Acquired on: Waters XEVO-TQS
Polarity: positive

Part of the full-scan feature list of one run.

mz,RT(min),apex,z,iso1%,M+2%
115.562,3.99,2.9e6,-,-,-
173.262,3.99,2.0e6,-,-,-
115.626,4.01,3.5e6,-,-,-
145.085,4.01,2.9e6,-,-,-
167.307,4.01,2.7e6,-,-,-
148.479,4.01,2.6e6,-,-,-
138.681,4.01,2.5e6,-,-,-
131.316,4.01,2.0e6,-,-,-
115.818,4.03,3.9e6,-,-,-
219.177,4.03,2.7e6,-,-,-
162.056,4.03,2.6e6,-,-,-
116.266,4.03,2.4e6,-,-,-
166.794,4.03,2.3e6,-,-,-
122.350,4.04,3.6e6,-,-,-
199.390,4.04,3.0e6,-,-,-
218.793,4.04,2.8e6,-,-,-
219.049,4.04,2.7e6,-,-,-
159.878,4.04,2.2e6,-,-,-
143.484,4.04,2.2e6,-,-,-
132.981,4.04,2.1e6,-,-,-
121.582,4.04,1.9e6,-,-,-
87.831,4.06,3.6e6,-,-,-
148.543,4.06,2.8e6,-,-,-
104.226,4.06,2.8e6,-,-,-
144.957,4.06,2.3e6,-,-,-
278.538,4.06,2.1e6,-,-,-
162.312,4.06,2.1e6,-,-,-
84.757,4.08,3.5e6,-,-,-
279.306,4.08,3.4e6,-,-,-
121.070,4.08,2.6e6,-,-,-
217.256,4.08,2.2e6,-,-,-
140.602,4.09,3.4e6,-,-,-
131.060,4.09,2.6e6,-,-,-
183.316,4.09,2.4e6,-,-,-
145.021,4.09,2.3e6,-,-,-
141.435,4.09,1.9e6,-,-,-
142.459,4.11,3.1e6,-,-,-
115.690,4.11,3.0e6,-,-,-
112.680,4.11,3.0e6,-,-,-
112.936,4.11,3.0e6,-,-,-
139.001,4.11,3.0e6,-,-,-
126.129,4.11,2.7e6,-,-,-
165.770,4.11,2.4e6,-,-,-
128.819,4.11,2.1e6,-,-,-
141.114,4.13,4.3e6,-,-,-
127.602,4.13,3.0e6,-,-,-
160.198,4.13,2.3e6,-,-,-
100.064,4.13,2.1e6,-,-,-
165.642,4.13,2.1e6,-,-,-
130.676,4.13,2.0e6,-,-,-
85.269,4.14,2.9e6,-,-,-
184.981,4.14,2.7e6,-,-,-
139.321,4.14,2.2e6,-,-,-
56.321,4.14,2.1e6,-,-,-
117.611,4.16,4.8e6,-,-,-
115.754,4.16,4.6e6,-,-,-
129.971,4.16,2.9e6,-,-,-
87.959,4.16,2.9e6,-,-,-
56.257,4.16,2.7e6,-,-,-
116.202,4.16,2.3e6,-,-,-
155.972,4.16,2.2e6,-,-,-
191.962,4.18,4.1e6,-,-,-
192.346,4.18,3.6e6,-,-,-
157.317,4.18,3.5e6,-,-,-
182.932,4.18,3.1e6,-,-,-
166.987,4.18,2.6e6,-,-,-
120.877,4.18,2.6e6,-,-,-
132.917,4.18,2.6e6,-,-,-
166.154,4.18,2.4e6,-,-,-
167.115,4.18,2.4e6,-,-,-
133.237,4.18,2.3e6,-,-,-
191.898,4.19,4.2e6,-,-,-
191.770,4.19,3.2e6,-,-,-
191.834,4.19,3.2e6,-,-,-
85.205,4.19,3.2e6,-,-,-
167.051,4.19,3.1e6,-,-,-
129.651,4.19,2.6e6,-,-,-
113.000,4.19,2.3e6,-,-,-
131.700,4.19,2.2e6,-,-,-
118.380,4.21,5.0e6,-,-,-
192.282,4.21,4.3e6,-,-,-
166.218,4.21,3.5e6,-,-,-
96.733,4.21,3.2e6,-,-,-
97.566,4.21,3.0e6,-,-,-
166.923,4.21,2.8e6,-,-,-
97.182,4.23,3.5e6,-,-,-
88.279,4.23,3.0e6,-,-,-
156.100,4.23,3.0e6,-,-,-
55.745,4.23,3.0e6,-,-,-
173.903,4.23,2.2e6,-,-,-
199.582,4.24,4.1e6,-,-,-
85.141,4.24,3.6e6,-,-,-
192.026,4.24,3.4e6,-,-,-
192.410,4.24,3.2e6,-,-,-
155.908,4.24,3.1e6,-,-,-
88.087,4.24,2.9e6,-,-,-
141.307,4.24,2.8e6,-,-,-
130.804,4.24,2.8e6,-,-,-
184.853,4.24,2.6e6,-,-,-
192.154,4.26,3.5e6,-,-,-
199.390,4.26,2.8e6,-,-,-
139.385,4.28,5.0e6,-,-,-
219.049,4.28,2.9e6,-,-,-
160.134,4.28,2.1e6,-,-,-
150.464,4.28,2.1e6,-,-,-
84.629,4.29,2.9e6,-,-,-
113.256,4.29,2.9e6,-,-,-
144.060,4.31,3.8e6,-,-,-
100.128,4.31,2.8e6,-,-,-
73.485,4.31,2.3e6,-,-,-
112.872,4.33,2.4e6,-,-,-
117.547,4.34,4.4e6,-,-,-
143.996,4.34,3.8e6,-,-,-
130.099,4.34,2.6e6,-,-,-
104.098,4.34,2.1e6,-,-,-
130.227,4.36,3.2e6,-,-,-
166.282,4.36,2.6e6,-,-,-
132.021,4.36,2.3e6,-,-,-
130.035,4.36,2.1e6,-,-,-
113.320,4.36,2.1e6,-,-,-
171.021,4.36,2.1e6,-,-,-
55.809,4.38,3.4e6,-,-,-
88.279,4.38,3.1e6,-,-,-
113.192,4.38,3.1e6,-,-,-
87.895,4.38,3.1e6,-,-,-
218.793,4.38,3.1e6,-,-,-
126.129,4.38,2.8e6,-,-,-
140.602,4.38,2.7e6,-,-,-
126.065,4.38,2.6e6,-,-,-
139.193,4.38,2.5e6,-,-,-
143.548,4.38,2.4e6,-,-,-
157.381,4.38,2.4e6,-,-,-
218.921,4.38,2.4e6,-,-,-
149.312,4.38,2.3e6,-,-,-
140.986,4.39,4.6e6,-,-,-
143.676,4.39,4.5e6,-,-,-
126.257,4.39,2.6e6,-,-,-
184.981,4.41,3.0e6,-,-,-
195.099,4.41,2.7e6,-,-,-
129.075,4.41,2.5e6,-,-,-
96.861,4.43,3.6e6,-,-,-
139.257,4.43,3.4e6,-,-,-
98.334,4.43,3.3e6,-,-,-
143.612,4.43,3.0e6,-,-,-
128.434,4.43,2.6e6,-,-,-
166.730,4.44,2.9e6,-,-,-
85.333,4.44,2.9e6,-,-,-
171.213,4.44,2.7e6,-,-,-
120.941,4.44,2.7e6,-,-,-
138.809,4.44,2.6e6,-,-,-
166.987,4.46,3.4e6,-,-,-
185.110,4.46,3.1e6,-,-,-
144.252,4.46,3.0e6,-,-,-
144.316,4.46,2.4e6,-,-,-
182.676,4.48,3.3e6,-,-,-
143.484,4.48,3.3e6,-,-,-
200.799,4.48,2.5e6,-,-,-
148.543,4.49,2.6e6,-,-,-
101.024,4.49,2.2e6,-,-,-
195.164,4.51,4.5e6,-,-,-
123.631,4.51,4.3e6,-,-,-
144.573,4.51,2.3e6,-,-,-
100.064,4.51,2.0e6,-,-,-
165.578,4.53,4.7e6,-,-,-
144.188,4.53,3.6e6,-,-,-
116.138,4.53,3.4e6,-,-,-
145.149,4.53,2.8e6,-,-,-
129.011,4.53,2.6e6,-,-,-
98.142,4.55,4.7e6,-,-,-
55.681,4.55,2.9e6,-,-,-
99.807,4.55,2.8e6,-,-,-
184.789,4.55,2.7e6,-,-,-
278.666,4.55,2.7e6,-,-,-
96.605,4.55,2.6e6,-,-,-
173.134,4.55,2.3e6,-,-,-
96.669,4.56,2.3e6,-,-,-
166.218,4.58,4.1e6,-,-,-
121.646,4.58,3.5e6,-,-,-
176.721,4.58,2.7e6,-,-,-
170.957,4.58,2.6e6,-,-,-
126.257,4.60,3.2e6,-,-,-
97.566,4.60,2.7e6,-,-,-
112.808,4.60,2.7e6,-,-,-
173.455,4.60,2.1e6,-,-,-
97.053,4.61,4.3e6,-,-,-
124.336,4.61,3.9e6,-,-,-
182.612,4.61,3.6e6,-,-,-
279.306,4.61,3.5e6,-,-,-
138.681,4.61,3.4e6,-,-,-
115.690,4.61,3.2e6,-,-,-
113.000,4.61,3.1e6,-,-,-
142.459,4.61,2.9e6,-,-,-
143.356,4.63,5.8e6,-,-,-
126.193,4.63,2.1e6,-,-,-
194.843,4.65,4.5e6,-,-,-
58.499,4.65,3.4e6,-,-,-
143.932,4.65,2.9e6,-,-,-
195.099,4.66,3.8e6,-,-,-
199.454,4.66,3.5e6,-,-,-
141.243,4.66,3.3e6,-,-,-
